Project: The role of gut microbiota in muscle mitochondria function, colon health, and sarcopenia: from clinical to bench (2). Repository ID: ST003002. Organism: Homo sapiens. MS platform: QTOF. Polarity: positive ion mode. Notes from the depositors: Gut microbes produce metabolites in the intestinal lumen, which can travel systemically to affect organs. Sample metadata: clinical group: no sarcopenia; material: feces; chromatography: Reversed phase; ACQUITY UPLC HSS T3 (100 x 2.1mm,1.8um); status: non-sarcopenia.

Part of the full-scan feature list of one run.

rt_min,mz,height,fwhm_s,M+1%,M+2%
3.19,307.238,3.7e2,2,-,-
3.19,193.123,2.8e2,8,-,-
3.20,439.099,1.1e3,3,-,-
3.20,307.078,9.6e2,3,-,-
3.20,221.081,5.6e2,3,-,-
3.20,488.275,4.5e2,3,-,-
3.20,125.025,3.4e2,4,-,-
3.20,235.096,2.8e2,3,-,-
3.21,302.123,4.2e2,3,-,-
3.21,352.175,3.6e2,3,-,-
3.21,135.081,2.9e2,5,-,-
3.21,211.133,6.2e2,15,-,-
3.21,53.020,3.4e2,5,-,-
3.21,327.140,2.5e2,2,-,-
3.22,109.064,7.0e2,15,-,-
3.22,340.258,5.1e2,5,-,-
3.22,79.055,4.1e2,24,-,-
3.22,249.110,4.0e2,19,-,-
3.22,417.152,3.7e2,3,-,-
3.22,239.128,3.3e2,8,-,-
3.22,232.003,3.0e2,12,-,-
3.22,272.937,2.5e2,6,-,-
3.23,227.127,8.3e2,21,-,-
3.23,165.091,7.7e2,18,-,-
3.23,185.116,6.4e2,14,-,-
3.23,250.118,5.7e2,3,-,-
3.23,251.126,5.7e2,14,-,-
3.23,123.081,3.5e2,19,-,-
3.24,85.065,3.5e2,10,-,-
3.24,412.196,2.7e2,3,-,-
3.24,223.133,2.7e2,4,-,-
3.25,453.208,9.8e2,3,-,-
3.25,415.253,6.0e2,2,-,-
3.25,337.186,4.7e2,2,-,-
3.25,281.136,4.6e2,5,-,-
3.25,313.162,4.2e2,3,-,-
3.25,227.089,2.9e2,2,-,-
3.26,279.133,1.0e3,2,-,-
3.26,183.102,7.1e2,21,-,-
3.26,169.122,4.2e2,19,-,-
